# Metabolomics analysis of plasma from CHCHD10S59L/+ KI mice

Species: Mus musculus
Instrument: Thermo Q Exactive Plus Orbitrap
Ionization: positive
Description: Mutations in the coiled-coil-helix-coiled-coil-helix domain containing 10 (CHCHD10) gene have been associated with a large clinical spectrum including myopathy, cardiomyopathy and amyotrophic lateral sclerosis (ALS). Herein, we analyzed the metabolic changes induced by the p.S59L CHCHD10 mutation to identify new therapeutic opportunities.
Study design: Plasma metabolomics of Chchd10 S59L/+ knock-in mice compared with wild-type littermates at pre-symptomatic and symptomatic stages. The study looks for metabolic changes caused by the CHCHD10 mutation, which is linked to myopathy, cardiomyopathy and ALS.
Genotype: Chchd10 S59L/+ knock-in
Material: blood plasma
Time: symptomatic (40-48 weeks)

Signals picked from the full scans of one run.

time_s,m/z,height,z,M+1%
409,532.704,3.2e5,-,-
409,612.719,2.8e5,-,-
410,83.061,8.4e5,-,-
410,210.883,7.3e5,-,-
410,216.064,6.8e5,-,-
410,126.921,4.9e5,-,-
410,790.578,3.4e5,1,45
410,694.682,2.8e5,-,-
411,83.061,9.0e5,-,-
412,482.325,6.5e5,1,30
412,74.097,3.8e5,-,-
412,520.281,3.7e5,-,-
412,818.608,7.7e5,1,59
412,804.532,6.8e5,1,53
412,122.939,2.8e5,-,-
413,824.619,8.2e5,1,57
413,820.623,6.3e5,1,54
413,766.577,1.2e6,1,39
413,869.532,3.3e5,-,-
413,518.265,3.1e5,1,27
413,481.313,2.7e5,-,-
414,98.985,3.2e5,-,-
414,125.000,4.3e5,-,-
414,480.310,8.6e5,-,-
414,868.529,5.5e5,-,-
415,830.573,2.0e6,1,44
415,409.284,1.2e6,1,20
415,371.328,7.5e5,1,22
415,822.638,3.0e5,1,64
415,309.932,2.9e5,-,-
415,847.545,1.9e6,-,-
415,114.032,6.9e5,-,-
415,858.544,3.1e5,-,-
415,820.587,2.0e6,1,49
415,376.201,2.1e6,1,22
415,851.565,6.4e5,-,-
415,393.894,4.4e5,-,-
415,818.571,3.2e5,1,48
416,74.097,4.5e5,-,-
416,227.969,4.1e5,-,-
416,151.144,1.3e6,1,6
416,104.053,1.2e6,-,-
416,797.627,7.6e5,-,-
416,151.062,4.4e5,-,-
417,133.032,1.5e6,1,7
417,838.634,5.5e5,-,-
417,83.061,1.1e6,1,7
417,102.056,3.6e5,-,-
417,843.516,2.8e5,-,-
418,98.985,9.0e5,-,-
418,828.554,8.8e5,1,54
418,516.250,5.2e5,-,-
418,842.514,3.9e5,-,-
418,531.428,3.9e5,-,-
418,827.638,2.7e5,-,-
419,834.545,5.1e5,-,-
419,840.648,3.2e5,-,-
419,831.556,3.1e5,-,-
419,826.633,3.2e5,-,-
419,794.570,6.6e5,1,46
420,98.985,1.1e6,-,-
420,70.066,2.9e5,-,-
420,125.000,1.3e6,-,-
420,792.556,7.9e5,1,55
420,492.250,5.3e5,1,27
420,824.533,5.2e5,-,-
420,74.061,4.3e5,-,-
421,125.000,1.3e6,-,-
421,260.186,9.4e5,-,-
421,847.548,4.2e5,-,-
421,826.598,3.2e5,1,69
422,86.061,6.6e5,-,-
422,60.045,3.1e5,-,-
422,144.066,1.3e6,-,-
422,106.087,1.7e6,-,-
422,766.578,5.9e5,1,54
422,237.087,5.4e5,-,-
422,74.097,5.2e5,-,-
422,744.592,5.3e5,1,54
422,802.538,2.7e5,-,-
423,88.076,1.2e6,-,-
423,768.557,1.0e6,1,41
423,778.541,6.4e5,1,59
423,86.097,3.3e5,-,-
423,798.638,3.2e5,-,-
423,83.061,1.1e6,1,7
423,838.575,1.4e6,1,46
423,742.577,9.5e5,1,50
423,74.097,5.5e5,-,-
423,834.587,1.6e6,1,48
424,832.571,5.4e5,-,-
424,836.599,3.8e5,-,-
424,798.603,1.8e6,1,55
425,173.092,3.9e5,-,-
425,798.566,4.7e5,-,-
425,827.570,1.2e6,-,-
426,171.149,5.0e5,-,-
426,87.397,3.1e5,-,-
426,160.097,9.7e5,-,-
426,799.570,2.7e5,-,-
426,150.059,6.7e5,-,-
426,144.066,1.7e6,-,-
426,468.346,3.4e5,-,-
427,787.170,4.4e5,1,62
427,828.575,4.3e5,-,-
427,158.154,2.7e5,-,-
427,786.018,5.6e5,1,46
427,771.611,5.4e5,-,-
427,287.197,2.6e5,-,-
427,166.063,3.4e5,-,-
427,215.085,3.0e5,-,-
427,112.076,6.4e5,-,-
428,770.609,1.0e6,-,-
428,61.041,6.8e5,-,-
428,114.067,3.3e5,-,-
428,73.029,2.7e5,-,-
428,223.989,9.3e5,-,-
428,166.087,4.9e5,-,-
428,150.059,4.8e5,-,-
428,200.972,3.8e5,-,-
428,139.988,3.8e5,-,-
428,169.978,3.2e5,-,-
428,794.569,3.0e5,-,-
428,141.984,2.6e5,-,-
428,804.554,6.8e5,1,63
429,224.012,2.8e5,-,-
429,83.061,1.1e6,-,-
429,381.252,9.1e5,1,17
429,718.576,4.6e5,-,-
429,182.985,1.9e6,-,-
429,810.544,1.6e6,1,43
429,141.959,5.6e5,-,-
429,282.280,4.7e5,-,-
429,113.964,2.8e5,-,-
429,296.259,2.7e5,-,-
430,139.988,3.5e5,-,-
430,329.006,2.8e5,-,-
430,394.214,2.7e5,-,-
430,177.095,2.6e5,-,-
430,794.511,9.7e5,1,53
430,240.233,7.1e5,1,19
430,194.118,6.6e5,-,-
430,286.177,3.2e5,-,-
430,754.540,2.7e5,-,-
430,760.039,3.0e5,-,-
430,160.061,3.1e5,-,-
430,808.529,3.0e5,-,-
431,158.118,3.4e5,-,-
431,761.143,2.7e5,-,-
431,147.085,6.1e5,-,-
431,828.612,3.9e5,-,-
431,185.077,8.9e5,-,-
432,759.122,8.9e5,1,49
432,758.035,6.2e5,1,41
432,86.096,3.5e5,-,-
432,809.037,3.4e5,-,-
432,149.100,1.4e6,-,-
432,391.285,4.6e5,-,-
432,104.108,4.6e5,-,-
432,172.133,4.4e5,-,-
432,192.069,4.3e5,-,-
432,823.568,3.5e5,-,-
433,821.555,6.5e5,-,-
433,60.081,2.9e5,-,-
433,58.065,4.4e5,-,-
433,827.600,4.0e5,-,-
433,840.577,3.5e5,-,-
433,822.604,6.2e5,1,52
434,820.551,1.5e6,-,-
434,808.031,5.5e5,2,88
434,856.572,5.2e5,1,42
434,158.118,3.3e5,-,-
434,759.024,2.9e5,-,-
434,583.354,2.8e5,-,-
434,864.516,3.5e5,-,-
434,150.059,2.9e5,-,-
434,826.599,6.4e5,-,-
434,785.530,6.2e5,-,-
434,824.582,5.4e5,-,-
434,113.964,4.3e5,-,-
434,182.986,1.7e6,-,-
434,803.601,1.6e6,1,35
434,794.512,9.0e5,1,56
434,223.989,7.9e5,-,-
434,814.599,6.1e5,-,-
434,141.959,5.6e5,-,-
434,842.593,5.3e5,1,64
434,830.593,4.9e5,1,47
434,184.986,4.7e5,-,-
434,139.988,4.7e5,-,-
434,836.548,3.5e5,-,-
435,718.576,6.0e5,1,38
435,782.513,8.5e5,1,45
435,749.591,3.7e5,1,34
435,74.097,5.6e5,-,-
435,855.535,5.3e5,1,32
435,832.572,3.7e5,1,54
436,822.566,1.4e6,1,45
436,83.061,1.1e6,-,-
436,86.061,5.3e5,-,-
436,510.334,3.3e5,1,39
436,122.925,3.0e5,-,-
436,426.811,2.7e5,-,-
436,754.539,4.7e5,-,-
436,854.532,1.1e6,-,-
437,838.534,1.3e6,1,54
437,144.066,1.1e6,-,-
437,836.518,6.9e5,1,43
437,768.497,3.9e5,-,-
437,83.061,1.0e6,-,-
437,400.795,5.8e5,2,54
437,852.514,2.9e5,1,53
438,355.202,4.7e5,1,27
438,399.787,3.2e5,2,66
438,393.158,3.1e5,-,-
438,858.587,2.8e5,1,45
439,812.550,1.9e6,1,52
439,776.577,1.5e6,1,38
439,720.592,9.7e5,1,50
439,828.541,1.9e6,1,43
440,802.561,6.8e5,1,57
440,786.567,7.2e5,1,65
440,74.097,6.7e5,1,8
440,61.041,4.4e5,-,-
440,720.556,9.9e5,1,45
440,650.441,2.7e5,1,33
440,838.564,7.8e5,-,-
440,391.789,6.3e5,-,-
441,392.797,1.7e6,2,43
441,413.803,4.5e5,2,53
441,390.781,3.5e5,-,-
441,840.552,2.7e5,1,59
441,74.097,6.8e5,-,-
441,138.055,6.8e5,-,-
441,392.291,3.4e5,-,-
441,514.305,2.7e5,-,-
442,476.349,4.3e5,1,38
442,806.555,4.6e5,1,39
442,776.619,3.0e5,1,55
443,706.540,1.9e6,1,42
443,802.526,4.8e5,-,-
443,144.066,1.1e6,-,-
443,61.041,4.1e5,-,-
443,120.102,3.5e5,-,-
443,386.779,1.5e6,2,49
443,324.229,5.5e5,1,22
443,794.533,1.7e6,1,46
443,811.505,1.6e6,-,-
444,770.536,1.2e6,1,46
444,387.782,2.6e5,-,-
444,84.912,3.9e5,-,-
444,114.092,5.5e5,-,-
444,276.145,3.2e5,1,14
445,830.557,1.3e6,1,48
445,839.567,4.0e5,-,-
445,61.041,4.3e5,-,-
445,114.092,5.7e5,-,-
445,188.069,7.8e5,1,9
446,379.785,5.2e5,-,-
446,758.535,3.4e5,1,55
446,70.066,3.3e5,-,-
446,567.238,2.9e5,-,-
447,756.556,1.2e6,1,47
447,810.531,9.3e5,1,54
447,832.571,5.0e5,-,-
447,294.155,5.0e5,-,-
447,61.041,4.4e5,-,-
448,812.516,1.1e6,1,43
448,752.489,4.8e5,1,41
448,84.912,1.2e6,-,-
448,86.909,5.0e5,-,-
448,746.535,3.0e5,-,-
448,786.531,1.7e6,1,49
448,115.087,4.5e5,-,-
449,841.580,2.9e5,-,-
449,400.795,2.9e5,2,46
450,535.329,3.9e5,1,38
450,840.577,6.3e5,-,-
450,777.585,5.3e5,-,-
450,856.545,4.5e5,1,51
450,418.313,2.7e5,2,63
451,86.061,6.0e5,-,-
451,748.515,3.4e5,1,47
453,321.218,6.9e5,1,23
453,804.578,4.4e5,1,48
453,86.061,5.2e5,-,-
454,273.218,7.1e5,1,18
454,826.528,6.3e5,1,48
454,61.041,4.3e5,-,-
455,61.041,4.6e5,-,-
455,804.541,1.2e6,1,47
455,650.477,5.6e5,1,43
455,750.603,4.3e5,1,46
455,842.523,3.8e5,1,44
455,621.310,3.7e5,1,28
455,852.544,3.4e5,1,50
455,583.354,4.8e5,1,39
455,162.050,3.1e5,-,-
455,605.336,2.7e5,1,34
456,386.779,4.6e5,2,60
457,806.555,7.5e5,1,44
457,404.298,6.4e5,2,42
457,674.478,2.7e5,1,44
457,802.526,8.3e5,1,53
457,496.318,7.1e5,1,38
457,518.300,6.2e5,1,24
457,856.574,4.2e5,1,39
458,534.274,3.2e5,1,48
459,154.098,9.2e5,1,8
459,86.097,9.6e5,-,-
459,720.483,6.8e5,1,39
460,712.457,3.5e5,-,-
460,567.238,1.3e6,1,33
461,746.499,5.7e5,1,43
461,503.397,4.6e5,1,28
461,172.094,2.9e5,-,-
462,732.483,3.6e5,1,49
462,714.473,6.0e5,1,40
463,380.257,4.2e5,1,19
463,170.118,2.7e5,-,-
463,622.446,1.0e6,1,38
463,692.452,7.9e5,1,44
463,758.572,8.2e5,1,46
463,786.603,3.6e5,1,51
464,159.077,2.0e6,-,-
464,834.588,3.9e5,1,52
464,704.452,2.7e5,1,46
465,131.082,1.3e6,-,-
465,484.316,1.1e6,1,27
465,716.488,5.3e5,1,40
465,500.290,4.4e5,1,31
465,726.472,3.4e5,1,45
465,462.334,1.2e6,1,27
466,828.542,1.6e6,1,52
466,730.467,2.8e5,-,-
466,84.081,3.8e5,-,-
466,734.499,3.0e5,1,43
466,708.483,1.6e6,1,41
468,704.488,9.6e5,1,43
468,728.488,4.0e5,1,45
468,702.473,5.1e5,1,45
469,718.468,1.2e6,1,40
469,374.281,7.9e5,1,24
469,374.208,5.5e5,1,26
469,678.436,3.9e5,1,40
471,704.452,9.8e5,1,40
471,567.238,4.8e5,1,32
471,150.078,3.8e5,-,-
472,686.441,1.1e6,1,37
472,744.483,2.8e5,1,46
472,240.102,6.1e5,1,17
473,806.557,8.6e5,1,48
474,123.056,3.0e5,-,-
475,688.457,8.9e5,1,45
476,690.473,1.7e6,1,38
476,716.428,5.7e5,1,38
476,706.468,5.3e5,1,40
476,702.435,3.0e5,1,40
476,59.061,2.7e5,-,-
477,700.456,9.9e5,1,46
477,682.458,3.0e5,-,-
479,672.425,4.0e5,1,39
479,702.471,3.8e5,1,43
479,698.440,2.7e5,1,40
479,88.076,1.7e6,-,-
481,674.441,9.1e5,1,46
481,194.139,1.4e6,1,12
481,60.082,5.3e5,-,-
482,74.097,1.3e6,-,-
482,104.135,5.5e5,-,-
482,130.159,2.8e5,-,-
482,788.546,4.5e5,1,47
483,70.066,3.9e5,-,-
483,86.061,1.2e6,-,-
483,141.959,4.9e5,-,-
483,717.455,2.7e5,-,-
483,313.213,5.4e5,-,-
483,203.082,4.9e5,-,-
483,139.988,4.3e5,-,-
483,184.986,4.1e5,-,-
483,128.951,2.9e5,-,-
483,59.074,3.7e5,-,-
484,233.154,5.6e5,-,-
484,104.135,1.9e6,1,9
484,58.066,2.0e6,-,-
484,106.087,1.9e6,-,-
484,734.498,4.4e5,1,60
485,88.076,1.5e6,-,-
485,132.102,1.4e6,-,-
485,716.452,7.0e5,-,-
485,303.884,3.4e5,-,-
485,113.964,3.3e5,-,-
485,59.074,4.6e5,-,-
486,61.041,6.1e5,-,-
487,664.420,5.9e5,-,-
487,132.066,3.2e5,-,-
487,104.136,1.6e6,-,-
487,88.076,1.6e6,-,-
488,83.061,1.2e6,-,-
488,271.202,5.4e5,1,25
